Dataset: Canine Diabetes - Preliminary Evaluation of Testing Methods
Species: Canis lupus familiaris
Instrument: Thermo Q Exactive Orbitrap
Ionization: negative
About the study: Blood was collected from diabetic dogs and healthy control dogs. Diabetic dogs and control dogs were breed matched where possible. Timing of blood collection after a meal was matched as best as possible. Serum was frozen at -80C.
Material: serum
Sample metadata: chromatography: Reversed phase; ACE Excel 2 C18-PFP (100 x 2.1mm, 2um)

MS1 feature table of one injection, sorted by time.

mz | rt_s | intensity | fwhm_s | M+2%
418.9028 | 189 | 2.2e5 | 125 | -
88.9656 | 193 | 2.5e5 | 8 | -
88.8993 | 193 | 9.7e4 | 3 | -
89.0752 | 195 | 1.2e5 | 1 | -
88.9011 | 196 | 9.6e4 | 1 | -
89.0098 | 197 | 2.4e5 | 5 | -
88.9014 | 199 | 7.6e4 | 4 | -
89.0749 | 199 | 1.7e5 | 2 | -
88.8991 | 199 | 1.4e5 | 2 | -
89.0767 | 199 | 7.9e4 | 2 | -
192.0699 | 200 | 1.3e5 | 4 | -
147.0663 | 200 | 9.1e4 | 4 | -
128.9805 | 201 | 1.0e5 | 129 | -
288.9496 | 201 | 8.8e4 | 6 | -
92.0066 | 201 | 1.8e5 | 19 | -
310.0244 | 201 | 2.6e5 | 5 | -
100.9878 | 201 | 2.4e5 | 9 | -
383.1222 | 202 | 6.4e5 | 4 | -
242.0669 | 202 | 3.7e5 | 4 | -
316.0414 | 202 | 1.2e5 | 6 | -
132.9950 | 202 | 3.1e5 | 5 | -
210.9721 | 202 | 1.9e5 | 5 | -
354.0142 | 202 | 1.2e5 | 5 | -
224.0563 | 202 | 1.0e5 | 5 | -
292.0439 | 202 | 1.0e5 | 5 | -
198.0771 | 202 | 9.4e4 | 4 | -
266.9447 | 202 | 9.3e4 | 7 | -
389.1422 | 202 | 7.9e4 | 4 | -
97.0039 | 202 | 7.6e4 | 6 | -
186.0865 | 202 | 2.2e5 | 4 | -
238.0241 | 202 | 1.9e5 | 6 | 32
162.9823 | 202 | 8.0e4 | 17 | -
131.9986 | 203 | 8.0e4 | 5 | -
325.9967 | 203 | 8.5e4 | 6 | -
121.0295 | 204 | 1.5e5 | 30 | -
100.9879 | 205 | 1.9e5 | 23 | -
144.0666 | 205 | 1.2e5 | 6 | -
307.9289 | 207 | 9.3e4 | 129 | -
89.0098 | 207 | 2.3e5 | 6 | -
88.9653 | 209 | 2.3e5 | 19 | -
88.8990 | 210 | 1.2e5 | 2 | -
188.9129 | 210 | 2.4e5 | 140 | -
89.0751 | 210 | 1.8e5 | 2 | -
89.0096 | 211 | 2.3e5 | 12 | -
263.0228 | 215 | 1.1e5 | 14 | -
88.8991 | 215 | 7.7e4 | 4 | -
312.9424 | 215 | 3.4e5 | 126 | -
89.0752 | 215 | 1.3e5 | 3 | -
92.0066 | 216 | 1.6e5 | 11 | -
84.9903 | 216 | 1.9e5 | 129 | -
129.0194 | 218 | 1.5e5 | 10 | -
89.0754 | 219 | 1.1e5 | 2 | -
145.0506 | 220 | 2.0e5 | 5 | -
240.9278 | 220 | 1.4e5 | 32 | -
88.8993 | 223 | 1.1e5 | 1 | -
92.0066 | 223 | 1.5e5 | 2 | -
162.0594 | 224 | 2.0e5 | 5 | -
202.9414 | 225 | 2.5e5 | 262 | -
92.0066 | 226 | 1.7e5 | 3 | -
142.0509 | 227 | 1.5e5 | 6 | -
88.8990 | 227 | 8.7e4 | 2 | -
89.0751 | 227 | 1.2e5 | 2 | -
88.9656 | 228 | 2.0e5 | 2 | -
250.0389 | 228 | 1.0e5 | 15 | -
219.0774 | 229 | 1.7e5 | 5 | -
100.9879 | 232 | 1.5e5 | 6 | -
298.9166 | 232 | 3.2e5 | 108 | -
79.9567 | 233 | 2.5e5 | 2 | -
100.9879 | 233 | 1.6e5 | 11 | -
88.8990 | 235 | 8.7e4 | 3 | -
89.0238 | 236 | 3.1e5 | 197 | -
301.9669 | 236 | 2.2e5 | 18 | -
164.8358 | 236 | 1.7e5 | 16 | -
89.0751 | 236 | 1.0e5 | 2 | -
302.9593 | 236 | 8.9e4 | 16 | -
82.9713 | 237 | 1.1e5 | 27 | -
202.9651 | 237 | 3.3e5 | 16 | -
210.9676 | 237 | 2.6e5 | 17 | -
92.0066 | 238 | 1.9e5 | 19 | -
189.2576 | 238 | 1.5e5 | 4 | -
191.9937 | 238 | 9.2e4 | 11 | -
248.9415 | 238 | 9.1e4 | 18 | -
422.8963 | 238 | 8.6e4 | 15 | -
606.9197 | 238 | 7.7e4 | 9 | -
425.0405 | 238 | 2.3e5 | 14 | -
88.9007 | 238 | 8.5e4 | 3 | -
518.9010 | 238 | 7.6e4 | 20 | -
903.6514 | 238 | 1.0e5 | 18 | -
379.9825 | 238 | 1.9e5 | 12 | -
612.9374 | 238 | 9.8e4 | 11 | -
268.9427 | 239 | 5.4e5 | 12 | -
318.9440 | 239 | 4.8e5 | 17 | -
80.9644 | 239 | 1.2e5 | 8 | -
259.8153 | 239 | 9.9e4 | 2 | -
255.8224 | 239 | 2.6e5 | 6 | -
257.8191 | 239 | 2.4e5 | 10 | -
123.0088 | 239 | 1.9e5 | 17 | -
206.9961 | 239 | 1.8e5 | 13 | -
380.9752 | 239 | 1.5e5 | 11 | -
192.9863 | 239 | 8.1e4 | 5 | -
250.9866 | 239 | 6.1e5 | 14 | -
506.9216 | 239 | 1.9e5 | 13 | -
462.9330 | 239 | 1.4e5 | 11 | -
238.9871 | 239 | 1.2e5 | 12 | -
332.9003 | 239 | 1.0e5 | 14 | -
124.9550 | 239 | 7.6e4 | 10 | -
222.9913 | 239 | 2.0e5 | 13 | -
110.0324 | 239 | 8.3e4 | 8 | -
201.8017 | 240 | 1.8e5 | 11 | -
220.9761 | 240 | 1.7e5 | 13 | -
203.9731 | 240 | 1.5e5 | 14 | -
188.7119 | 240 | 1.0e5 | 7 | -
162.8390 | 240 | 4.6e5 | 17 | -
334.9197 | 240 | 1.7e5 | 59 | -
324.9618 | 240 | 1.2e5 | 18 | -
266.9814 | 240 | 1.2e5 | 11 | -
322.9453 | 240 | 8.0e4 | 3 | -
426.0339 | 241 | 1.3e5 | 15 | -
328.9582 | 241 | 1.1e5 | 18 | -
286.9530 | 241 | 9.4e4 | 4 | -
512.9389 | 241 | 1.2e5 | 15 | -
468.9489 | 241 | 7.4e4 | 7 | -
401.9647 | 242 | 3.7e5 | 13 | -
108.0208 | 242 | 3.6e5 | 15 | -
153.0227 | 242 | 1.6e5 | 11 | -
370.9923 | 242 | 1.5e5 | 12 | -
352.9818 | 242 | 9.6e4 | 12 | -
96.9598 | 242 | 5.5e5 | 21 | -
406.9234 | 242 | 4.1e5 | 18 | 5
324.9867 | 242 | 1.4e5 | 13 | -
412.9408 | 242 | 1.6e5 | 22 | -
402.9576 | 243 | 2.4e5 | 13 | -
258.9692 | 243 | 7.6e4 | 11 | -
246.9447 | 243 | 2.6e5 | 20 | -
222.9353 | 243 | 2.1e5 | 22 | -
185.0428 | 243 | 7.9e4 | 3 | -
362.9341 | 244 | 2.7e5 | 18 | -
100.9879 | 244 | 1.2e5 | 2 | -
80.9643 | 244 | 1.1e5 | 1 | -
189.2576 | 244 | 1.3e5 | 3 | -
89.0748 | 245 | 9.8e4 | 5 | -
189.2547 | 245 | 1.1e5 | 6 | -
88.8993 | 245 | 9.9e4 | 2 | -
160.8421 | 246 | 5.0e5 | 18 | -
188.7151 | 246 | 1.2e5 | 7 | -
92.0066 | 246 | 1.9e5 | 8 | -
93.0076 | 247 | 9.3e4 | 62 | -
100.9878 | 247 | 1.4e5 | 5 | -
88.8994 | 249 | 1.0e5 | 1 | -
89.0107 | 249 | 1.9e5 | 3 | -
189.9741 | 249 | 8.8e4 | 6 | -
79.9567 | 250 | 3.9e5 | 4 | -
260.0230 | 250 | 2.1e5 | 9 | -
88.8994 | 250 | 8.1e4 | 1 | -
189.0517 | 251 | 9.9e4 | 2 | -
100.9879 | 251 | 1.6e5 | 2 | -
188.0927 | 252 | 9.7e4 | 6 | -
278.9801 | 252 | 9.6e4 | 48 | -
89.0754 | 253 | 1.4e5 | 2 | -
88.9011 | 253 | 9.2e4 | 3 | -
132.9949 | 253 | 1.1e5 | 20 | -
88.9650 | 255 | 2.3e5 | 19 | -
89.0751 | 256 | 1.6e5 | 3 | -
88.9013 | 257 | 9.8e4 | 2 | -
92.0066 | 257 | 1.6e5 | 15 | -
142.0509 | 257 | 8.2e4 | 6 | -
79.9566 | 257 | 8.1e4 | 2 | -
88.8994 | 258 | 1.3e5 | 2 | -
93.0076 | 258 | 8.7e4 | 122 | -
89.0752 | 260 | 2.1e5 | 4 | -
128.0353 | 261 | 1.0e5 | 6 | -
88.8990 | 261 | 1.8e5 | 2 | -
88.9010 | 263 | 1.3e5 | 1 | -
178.8840 | 264 | 8.0e4 | 118 | -
172.9404 | 264 | 2.7e5 | 166 | -
240.9278 | 265 | 1.5e5 | 126 | -
89.0766 | 265 | 1.1e5 | 1 | -
88.9012 | 267 | 1.2e5 | 2 | -
89.0769 | 267 | 1.0e5 | 1 | -
88.9658 | 268 | 2.2e5 | 9 | -
89.0750 | 270 | 1.8e5 | 2 | -
88.9015 | 270 | 9.9e4 | 1 | -
89.0760 | 270 | 1.6e5 | 1 | -
146.9466 | 272 | 1.6e5 | 183 | -
196.9206 | 272 | 1.0e5 | 116 | -
88.9013 | 273 | 7.7e4 | 3 | -
89.0753 | 274 | 1.3e5 | 3 | -
72.9925 | 274 | 2.9e5 | 99 | -
88.8988 | 274 | 1.2e5 | 3 | -
88.9653 | 275 | 2.4e5 | 6 | -
150.9627 | 275 | 9.5e4 | 124 | -
176.9359 | 275 | 8.4e4 | 244 | -
89.0096 | 278 | 2.4e5 | 7 | -
92.0066 | 279 | 1.8e5 | 16 | -
100.9879 | 280 | 1.6e5 | 33 | -
131.0350 | 281 | 2.7e5 | 6 | -
88.9656 | 282 | 2.4e5 | 5 | -
89.0747 | 282 | 1.2e5 | 2 | -
88.8994 | 282 | 1.3e5 | 2 | -
186.9648 | 282 | 2.0e5 | 266 | -
